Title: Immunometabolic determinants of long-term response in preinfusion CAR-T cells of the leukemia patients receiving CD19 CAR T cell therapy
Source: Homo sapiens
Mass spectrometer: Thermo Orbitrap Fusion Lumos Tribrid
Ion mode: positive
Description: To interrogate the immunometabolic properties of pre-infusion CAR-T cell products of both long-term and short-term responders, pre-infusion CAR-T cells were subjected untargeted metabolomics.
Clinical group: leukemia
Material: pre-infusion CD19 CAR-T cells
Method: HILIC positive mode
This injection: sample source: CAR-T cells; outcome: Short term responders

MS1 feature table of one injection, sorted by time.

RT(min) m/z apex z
2.43 368.3523 2.1e5 -
2.43 330.3368 9.7e4 -
2.43 278.1751 9.0e4 -
2.43 482.4046 8.5e4 -
2.44 140.0818 7.2e5 -
2.44 163.0978 7.1e5 -
2.44 122.0713 6.3e5 -
2.44 112.0869 4.5e5 -
2.44 136.0869 4.4e5 -
2.44 376.2328 1.0e5 -
2.44 168.1131 9.7e4 -
2.44 302.3055 8.9e4 -
2.44 181.1335 8.5e4 -
2.45 316.3212 1.1e5 -
2.45 71.0603 9.0e4 -
2.46 288.1806 1.0e5 -
2.47 114.0912 9.1e5 -
2.47 470.2589 6.1e5 -
2.47 298.0970 3.5e5 -
2.47 115.0753 2.2e5 -
2.47 288.2897 2.0e5 -
2.47 342.3367 1.7e5 -
2.47 339.1845 1.7e5 -
2.47 286.1650 8.6e4 -
2.48 123.0803 8.1e5 -
2.48 132.1018 5.6e5 -
2.48 124.0523 5.2e5 -
2.48 180.9817 1.2e5 -
2.48 151.1230 1.1e5 -
2.48 169.9859 9.4e4 -
2.48 272.0949 8.4e4 -
2.49 170.0811 3.1e5 -
2.50 471.2623 2.2e5 -
2.50 248.0954 8.7e4 -
2.51 295.1906 9.7e4 -
2.51 202.0887 9.1e4 -
2.51 320.2070 9.1e4 -
2.51 261.1598 8.6e4 -
2.51 340.3210 8.4e4 -
2.51 297.1445 8.4e4 -
2.52 113.1072 8.1e5 -
2.53 140.0817 9.1e5 -
2.53 101.0345 3.3e5 -
2.53 76.0393 2.8e5 -
2.53 86.0838 2.5e5 -
2.53 100.0505 1.2e5 -
2.53 127.0502 1.0e5 -
2.54 80.0494 5.9e5 -
2.54 283.1541 1.0e5 -
2.54 184.1697 1.0e5 -
2.54 93.0698 9.9e4 -
2.54 156.1019 9.1e4 -
2.54 272.1494 8.3e4 -
2.55 122.0713 6.3e5 -
2.55 158.0924 1.3e5 -
2.55 164.1069 1.3e5 -
2.56 125.0902 8.4e5 -
2.56 163.0977 7.9e5 -
2.56 140.0818 7.1e5 -
2.56 96.0681 2.1e5 -
2.56 167.0927 1.5e5 -
2.56 74.0988 1.3e5 -
2.56 265.1435 1.1e5 -
2.56 100.0392 1.0e5 -
2.56 181.0859 9.4e4 -
2.57 178.2841 2.2e5 -
2.59 224.1282 1.2e5 -
2.59 148.0870 1.1e5 -
2.59 165.0771 1.0e5 -
2.59 373.9630 9.5e4 -
2.59 376.2330 9.3e4 -
2.59 329.0052 9.2e4 -
2.59 762.5910 9.0e4 -
2.60 115.0865 9.7e5 -
2.60 225.1121 8.6e4 -
2.61 112.0868 5.5e5 -
2.61 126.1025 3.4e5 -
2.61 204.1242 2.2e5 -
2.61 217.1196 2.1e5 -
2.61 178.1088 2.1e5 -
2.61 179.0927 2.0e5 -
2.61 150.1026 1.7e5 -
2.61 188.0930 1.6e5 -
2.61 175.0978 1.6e5 -
2.61 134.0712 1.3e5 -
2.61 152.0820 9.7e4 -
2.61 79.0416 8.6e4 -
2.61 184.1082 8.6e4 -
2.61 316.1756 8.5e4 -
2.62 123.0803 6.9e5 -
2.63 114.0913 8.9e5 -
2.63 172.1080 2.2e5 -
2.63 251.1853 1.3e5 -
2.63 275.2774 1.0e5 -
2.63 198.1125 9.4e4 -
2.63 161.0920 9.4e4 -
2.63 211.9971 8.4e4 -
2.64 178.1227 2.2e5 -
2.65 117.1022 1.6e5 -
2.65 186.2313 9.4e4 -
2.65 194.0053 8.6e4 -
2.66 113.1072 7.6e5 -
2.66 274.2741 5.5e5 -
2.66 142.1226 1.2e5 -
2.66 171.1127 8.8e4 -
2.66 230.1393 8.7e4 -
2.66 75.0552 8.4e4 -
2.66 388.2542 8.4e4 -
2.66 207.1492 8.4e4 -
2.67 202.1084 3.6e5 -
2.67 456.2434 1.7e5 -
2.67 253.1185 1.1e5 -
2.67 139.0865 1.1e5 -
2.67 281.2951 9.9e4 -
2.67 147.0553 9.5e4 -
2.68 163.0978 9.8e5 -
2.68 95.0603 8.0e5 -
2.68 140.0817 8.0e5 -
2.68 122.0713 7.7e5 -
2.68 136.0868 5.2e5 -
2.68 151.0976 4.7e5 -
2.68 138.1025 4.2e5 -
2.68 149.0822 4.1e5 -
2.68 137.0821 3.2e5 -
2.68 190.1087 3.2e5 -
2.68 161.0821 2.5e5 -
2.68 96.0555 2.2e5 -
2.68 179.0928 2.1e5 -
2.68 96.0681 2.0e5 -
2.68 107.0603 1.8e5 -
2.68 150.1026 1.8e5 -
2.68 165.0771 1.7e5 -
2.68 134.0712 1.5e5 -
2.68 121.0760 1.3e5 -
2.68 162.1025 1.2e5 -
2.68 148.0869 1.2e5 -
2.68 120.0556 1.2e5 -
2.68 84.0443 1.1e5 -
2.68 241.1190 1.1e5 -
2.68 73.0760 1.1e5 -
2.68 152.0818 1.1e5 -
2.68 108.0555 1.0e5 -
2.68 125.0820 1.0e5 -
2.69 132.1018 5.8e5 -
2.69 141.0785 1.7e5 -
2.70 99.0552 9.4e5 -
2.70 142.0975 1.1e5 -
2.70 202.2077 9.5e4 -
2.71 112.0868 5.5e5 -
2.71 360.2353 1.3e5 -
2.71 186.2119 1.3e5 -
2.71 82.0650 1.2e5 -
2.71 400.3421 1.1e5 -
2.71 142.0862 9.5e4 -
2.71 278.1751 8.9e4 -
2.72 123.0803 7.3e5 -
2.72 202.2274 1.3e5 -
2.73 248.0969 1.6e5 -
2.74 229.1195 1.5e5 -
2.74 195.1017 1.0e5 -
2.76 140.0817 4.3e5 -
2.76 84.0556 1.1e5 -
2.77 76.0392 2.2e5 -
2.77 158.0924 1.3e5 -
2.77 179.0928 1.3e5 -
2.77 137.0457 8.8e4 -
2.77 311.1854 8.5e4 -
2.78 113.1072 8.6e5 -
2.78 114.0912 8.3e5 -
2.78 577.5191 1.8e5 -
2.78 257.1273 1.6e5 -
2.78 202.2053 1.5e5 -
2.78 794.6047 1.3e5 1
2.78 269.1748 1.1e5 -
2.78 335.2946 1.0e5 -
2.78 126.1364 9.6e4 -
2.78 255.1591 9.2e4 -
2.78 605.5500 8.9e4 -
2.78 330.2641 8.8e4 -
2.78 208.0968 8.4e4 -
2.79 139.0501 6.4e5 -
2.79 119.0685 1.5e5 -
2.79 74.0987 1.4e5 -
2.79 186.2311 1.2e5 -
2.79 204.2231 1.2e5 -
2.79 237.1486 1.0e5 -
2.79 272.1494 9.2e4 -
2.79 269.1384 8.8e4 -
2.79 202.0887 8.6e4 -
2.81 80.0494 5.2e5 -
2.81 177.1275 1.0e5 -
2.82 121.0396 4.8e5 -
2.82 74.0983 1.8e5 -
2.82 153.1386 1.2e5 -
2.82 137.0590 8.7e4 -
2.83 612.1824 8.9e4 -
2.84 113.1072 6.7e5 1
2.85 254.1751 8.8e4 -
2.85 220.1332 8.6e4 -
2.85 417.2601 8.3e4 -
2.86 167.0927 1.2e5 -
2.88 120.0808 7.2e5 -
2.88 202.1085 2.7e5 -
2.88 122.0990 1.4e5 -
2.88 242.2116 9.0e4 -
2.89 138.0912 7.3e5 -
2.89 766.5735 9.6e4 -
2.90 329.0053 1.1e5 -
2.91 112.0868 4.9e5 -
2.91 126.1025 4.5e5 -
2.91 153.1134 2.3e5 -
2.91 86.0838 2.1e5 -
2.91 84.0556 1.2e5 -
2.91 142.0974 1.1e5 -
2.91 169.1699 8.4e4 -
2.91 137.0789 2.4e5 -
2.92 155.9741 1.7e5 -
2.92 186.2118 1.2e5 -
2.92 168.1382 8.4e4 -
2.93 120.0807 7.4e5 -
2.94 114.0912 7.3e5 1
2.95 339.3453 8.7e4 -
2.96 783.5721 3.3e5 -
2.96 153.1135 1.7e5 -
2.96 176.0931 1.6e5 -
2.96 192.1244 1.3e5 -
2.96 158.0924 1.2e5 -
2.96 140.1069 1.1e5 -
2.96 526.4314 9.1e4 -
2.96 423.2715 8.6e4 -
2.96 482.4052 8.5e4 -
2.98 163.0977 8.3e5 -
2.98 140.0817 5.5e5 -
2.98 138.1025 2.5e5 -
2.98 178.1087 1.6e5 -
2.98 217.1196 1.3e5 -
2.98 177.1133 1.2e5 -
2.98 148.0869 1.2e5 -
2.98 188.0929 9.7e4 -
2.98 175.0978 9.2e4 -
2.98 202.2077 8.9e4 -
2.98 297.1447 8.4e4 -
2.99 151.1230 1.0e5 -
2.99 134.0963 8.5e4 -
3.00 146.1539 2.0e5 -
3.00 186.2313 1.1e5 -
3.00 227.1278 8.4e4 -
3.00 178.2849 5.7e5 -
3.00 116.0705 2.2e5 -
3.00 202.0886 9.8e4 -
3.01 612.1828 1.0e5 -
3.01 330.2641 9.4e4 -
3.01 214.1801 9.1e4 -
3.01 747.6089 9.0e4 -
3.03 74.0984 1.4e5 -
3.03 244.2636 8.4e4 -
3.07 230.2480 9.9e4 -
3.09 123.0802 6.6e5 -
3.09 335.2946 8.9e4 -
3.10 140.0817 8.2e5 -
3.10 122.0713 6.1e5 -
3.10 115.0501 4.5e5 -
3.10 136.0868 4.0e5 -
3.10 101.0345 3.5e5 -
3.10 149.0822 3.4e5 -
3.10 76.0392 3.3e5 -
3.10 86.0838 3.1e5 -
3.10 190.1087 2.6e5 -
3.10 107.0603 2.4e5 -
3.10 165.1133 2.3e5 -
3.10 119.0815 2.2e5 -
3.10 204.1242 2.1e5 -
3.10 165.0770 1.6e5 -
3.10 148.0869 1.5e5 -
3.10 177.1132 1.4e5 -
3.10 121.0636 1.3e5 -
3.10 184.1082 1.2e5 -
3.10 142.0974 1.2e5 -
3.10 125.0841 1.1e5 -
3.10 182.0924 1.1e5 -
3.10 154.0974 1.1e5 -
3.10 167.0814 1.0e5 -
3.10 169.1334 9.5e4 -
3.10 263.0945 9.3e4 -
3.11 163.0977 8.8e5 -
3.11 138.1025 2.6e5 -
3.11 137.0821 2.2e5 -
3.11 96.0555 2.1e5 -
3.11 179.0928 2.0e5 -
3.11 161.0820 1.9e5 -
3.11 167.0927 1.5e5 -
3.11 100.0630 1.3e5 -
3.11 158.0924 1.2e5 -
3.11 84.0556 9.9e4 -
3.11 152.0819 8.8e4 -
3.12 113.1072 7.1e5 -
3.13 114.0912 7.6e5 -
3.13 122.0997 1.3e5 -
3.13 202.2053 1.1e5 -
3.13 435.2706 9.7e4 -
3.14 417.2599 8.4e4 -
3.15 186.2310 1.2e5 -
3.15 352.1421 8.5e4 -
3.15 239.1278 8.3e4 -
3.16 756.5533 1.0e5 -
3.16 283.1541 9.1e4 -
3.16 175.0978 1.8e5 -
3.16 134.0712 1.5e5 -
3.16 216.1238 1.1e5 -
3.16 525.3743 9.7e4 -
3.17 207.1590 9.4e4 -
3.19 763.5943 9.4e4 -
3.20 178.2845 4.4e5 -
3.20 196.1807 8.7e4 -
3.21 88.0756 8.7e5 -
3.21 123.0997 6.6e5 -
3.21 186.2117 1.0e5 -
3.23 113.1072 5.7e5 -
3.23 122.0713 4.1e5 -
3.23 145.0972 3.5e5 -
3.23 101.0345 2.6e5 -
3.23 136.0868 2.6e5 -
3.23 119.0814 2.5e5 -
3.23 165.1133 2.1e5 -
3.23 482.4051 1.1e5 -
3.23 400.3423 9.7e4 -
3.23 100.1120 8.6e4 -
3.24 140.0817 5.1e5 -
3.24 163.0978 4.8e5 -
3.24 149.0822 2.2e5 -
3.24 84.0555 1.2e5 -
3.24 118.0862 5.2e5 -
3.25 260.1494 8.7e4 -
3.26 97.0759 9.4e5 -
3.26 209.1536 9.1e4 -
3.27 186.2314 1.1e5 -
3.27 236.1647 8.4e4 -
3.28 272.2222 8.7e4 -
3.29 88.0756 8.9e5 -
3.29 106.0650 1.2e5 -
3.30 123.0804 6.5e5 -
3.30 118.0862 5.1e5 -
3.30 137.1072 2.2e5 -
3.30 330.1965 1.7e5 -
3.30 340.2845 8.5e4 -
3.30 254.1751 8.4e4 -
3.31 178.2835 3.5e5 -
3.31 115.1229 2.1e5 -
3.32 116.0898 1.0e5 -
3.32 348.2016 9.2e4 -
3.36 110.0712 4.3e5 -
3.37 730.5377 9.8e4 -
3.39 177.1386 1.1e5 -
3.39 186.2308 9.0e4 -
3.40 325.2012 8.4e4 -
3.40 139.1228 5.4e5 -
3.40 721.5063 2.1e5 -
3.40 394.1531 9.6e4 -
3.40 135.0804 9.2e4 -
3.41 113.1072 5.8e5 -
3.41 178.2838 5.0e5 -
3.41 102.1277 3.9e5 -
3.42 110.0712 4.5e5 -
3.42 126.1025 1.1e5 -
3.42 119.0815 1.1e5 -
3.42 86.0838 1.0e5 -
3.43 118.0862 4.8e5 -
3.43 122.0713 2.2e5 -
3.43 112.0868 1.4e5 -
3.43 137.0820 9.4e4 -
3.44 179.0927 9.7e4 -
3.44 184.1122 8.8e4 -
3.45 88.0756 7.3e5 -
3.45 707.5412 2.0e5 -
3.47 88.0756 7.7e5 -
3.50 105.0658 1.4e5 -
3.51 156.1131 5.5e5 -
3.52 88.0505 3.9e5 -
3.53 101.0709 9.3e5 -
3.53 178.2839 4.7e5 -
3.53 126.1025 1.4e5 -
3.53 126.0661 1.2e5 -
3.55 114.1025 2.0e5 -
3.55 376.2331 8.4e4 -
3.59 204.1382 9.2e4 -
3.59 202.2273 9.0e4 -
3.60 178.2836 3.4e5 -
3.65 101.0709 8.4e5 -
3.65 99.0552 6.8e5 -
3.65 140.0817 2.5e5 -
3.66 90.0549 1.6e5 -
3.66 202.2053 8.7e4 -
3.68 202.2270 9.6e4 -
3.69 726.5373 8.5e4 -
3.69 180.1384 8.5e4 -
3.70 83.0603 8.8e5 -
3.71 300.2899 1.4e5 -
3.72 97.0647 2.6e5 -
3.72 202.2273 9.8e4 -
3.75 85.0760 9.0e5 -
